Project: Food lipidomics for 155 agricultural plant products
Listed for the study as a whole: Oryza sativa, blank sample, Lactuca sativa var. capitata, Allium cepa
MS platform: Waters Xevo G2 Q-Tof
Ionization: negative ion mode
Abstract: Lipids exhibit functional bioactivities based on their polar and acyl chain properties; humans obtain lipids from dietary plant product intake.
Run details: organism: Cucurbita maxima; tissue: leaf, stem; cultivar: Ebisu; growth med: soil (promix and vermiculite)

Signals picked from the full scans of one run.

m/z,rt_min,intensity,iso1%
121.039,8.79,7.9e2,-
800.546,8.79,3.4e2,-
146.965,8.79,3.1e2,-
697.476,8.80,3.8e2,-
142.884,8.80,3.4e2,-
136.046,8.80,3.0e2,-
694.463,8.80,2.2e2,-
618.623,8.80,3.0e2,-
591.606,8.81,4.7e2,-
947.787,8.81,5.6e2,-
699.491,8.82,3.4e2,-
691.431,8.82,7.9e2,-
695.474,8.82,5.1e2,-
201.955,8.82,5.0e2,-
197.807,8.83,5.2e2,-
947.769,8.83,2.4e2,-
160.842,8.83,2.9e2,-
938.531,8.84,5.3e2,-
199.803,8.84,2.9e2,-
106.041,8.84,2.4e2,-
123.058,8.85,2.9e2,-
322.725,8.85,2.8e2,-
951.498,8.85,2.6e2,-
322.712,8.85,4.5e2,-
672.469,8.85,3.2e2,-
937.543,8.85,4.0e2,-
144.881,8.85,3.3e2,-
691.438,8.86,6.9e2,-
694.462,8.86,3.7e2,-
150.065,8.86,2.2e2,-
158.976,8.87,3.9e2,-
800.544,8.87,2.2e2,-
197.808,8.87,6.6e2,-
144.884,8.87,4.3e2,-
195.814,8.88,5.9e2,-
695.462,8.89,5.8e2,-
219.846,8.89,3.4e2,-
124.047,8.89,3.6e2,-
136.047,8.89,2.4e2,-
767.445,8.89,2.3e2,-
692.437,8.91,4.4e2,-
146.965,8.91,3.7e2,-
106.041,8.91,4.4e2,-
134.037,8.92,3.4e2,-
672.480,8.92,3.1e2,-
938.526,8.92,3.0e2,-
125.034,8.92,2.3e2,-
219.847,8.92,3.4e2,-
673.484,8.92,3.2e2,-
157.933,8.94,2.9e2,-
768.419,8.94,2.7e2,-
221.842,8.94,2.4e2,-
938.555,8.94,2.2e2,-
138.021,8.94,2.2e2,-
322.717,8.94,4.4e2,-
144.883,8.94,3.5e2,-
869.617,8.94,3.1e2,-
732.456,8.95,2.1e2,-
100.934,8.95,6.1e2,-
148.053,8.96,3.0e2,-
699.489,8.97,2.3e2,-
938.527,8.98,3.4e2,-
692.448,8.98,4.3e2,-
123.055,8.99,4.0e2,-
632.650,8.99,3.3e2,-
791.400,8.99,5.6e2,-
221.845,8.99,2.1e2,-
195.811,8.99,7.5e2,-
182.836,9.00,4.0e2,-
199.802,9.00,2.7e2,-
672.475,9.01,5.6e2,-
320.716,9.01,2.9e2,-
694.457,9.02,3.0e2,-
187.943,9.02,2.2e2,-
696.465,9.02,2.1e2,-
768.420,9.02,6.1e2,-
631.640,9.02,3.2e2,-
951.522,9.02,2.5e2,-
158.896,9.02,2.3e2,-
789.400,9.02,2.2e2,-
322.712,9.03,3.8e2,-
139.010,9.03,2.0e2,-
144.881,9.03,4.7e2,-
110.039,9.04,2.1e2,-
123.056,9.05,3.9e2,-
699.497,9.05,2.3e2,-
697.476,9.05,7.3e2,-
195.812,9.06,7.5e2,-
320.716,9.06,5.0e2,-
106.041,9.06,3.9e2,-
322.718,9.06,3.3e2,-
199.805,9.06,2.2e2,-
144.883,9.06,4.0e2,-
138.019,9.06,2.6e2,-
693.456,9.07,6.8e2,-
195.816,9.07,3.3e2,-
124.051,9.07,2.2e2,-
187.940,9.07,3.0e2,-
142.881,9.08,3.7e2,-
937.534,9.08,5.0e2,-
144.881,9.09,5.5e2,-
134.033,9.09,2.7e2,-
148.054,9.09,2.6e2,-
672.478,9.09,4.3e2,-
106.039,9.09,3.1e2,-
201.956,9.10,2.2e2,-
182.836,9.10,2.2e2,-
691.435,9.11,7.6e2,-
671.666,9.11,6.5e2,-
322.714,9.11,4.1e2,-
137.010,9.11,2.0e2,-
671.677,9.11,7.3e2,-
697.475,9.11,5.8e2,-
695.471,9.12,6.4e2,-
694.449,9.12,3.1e2,-
219.845,9.12,6.6e2,-
951.526,9.13,5.3e2,51
320.719,9.13,3.9e2,-
692.439,9.13,2.9e2,-
148.049,9.13,2.6e2,-
672.489,9.14,2.7e2,-
162.838,9.14,2.6e2,-
767.414,9.14,2.2e2,-
106.042,9.14,2.2e2,-
695.457,9.15,4.4e2,-
199.805,9.15,3.4e2,-
791.412,9.15,3.4e2,-
732.450,9.15,3.2e2,-
485.292,9.15,4.3e2,-
729.427,9.16,2.2e2,-
134.037,9.17,2.9e2,-
829.705,9.17,2.5e2,-
195.814,9.17,6.5e2,-
829.718,9.18,4.1e2,-
672.685,9.18,2.4e2,-
865.680,9.18,2.2e2,-
100.937,9.18,2.0e2,-
672.462,9.18,4.9e2,-
754.434,9.18,2.3e2,-
756.447,9.18,2.1e2,-
139.007,9.19,4.0e2,-
830.700,9.19,3.2e2,-
197.808,9.19,6.8e2,-
692.432,9.20,5.3e2,-
320.710,9.20,4.8e2,-
829.707,9.20,3.6e2,-
146.878,9.21,3.5e2,-
485.283,9.21,2.3e2,-
671.665,9.21,2.6e2,-
123.056,9.22,2.5e2,-
697.476,9.23,5.8e2,31
136.052,9.23,2.7e2,-
952.528,9.23,2.3e2,-
672.473,9.23,4.4e2,-
322.715,9.24,5.3e2,-
729.425,9.24,2.1e2,-
691.424,9.25,5.9e2,-
977.814,9.25,2.5e2,-
646.654,9.26,7.0e2,-
696.469,9.26,4.2e2,-
951.516,9.26,2.8e2,-
182.839,9.26,2.5e2,-
732.452,9.26,2.2e2,-
693.447,9.27,7.1e2,-
106.041,9.27,3.6e2,-
123.056,9.27,3.4e2,-
100.933,9.27,4.5e2,-
673.475,9.27,3.5e2,-
976.824,9.28,7.1e2,-
320.730,9.28,2.6e2,-
324.718,9.28,2.3e2,-
691.442,9.28,6.9e2,-
695.472,9.28,5.9e2,-
219.847,9.28,3.7e2,-
224.896,9.28,2.1e2,-
221.844,9.29,2.8e2,-
646.661,9.29,6.7e2,-
226.899,9.30,2.8e2,-
694.448,9.31,5.6e2,-
124.053,9.31,4.8e2,-
696.468,9.31,3.8e2,-
199.804,9.32,6.0e2,-
197.807,9.32,8.3e2,-
619.644,9.32,3.4e2,-
142.882,9.32,2.7e2,-
938.542,9.32,2.6e2,-
695.461,9.32,6.6e2,-
672.475,9.33,5.1e2,-
318.718,9.33,2.0e2,-
144.878,9.33,5.9e2,-
619.633,9.34,6.3e2,-
697.481,9.34,4.0e2,-
646.655,9.34,5.3e2,-
937.546,9.34,5.4e2,-
146.965,9.34,4.1e2,-
182.839,9.34,2.7e2,-
100.937,9.35,3.9e2,-
221.843,9.35,3.4e2,-
137.033,9.35,2.3e2,-
692.439,9.36,4.3e2,-
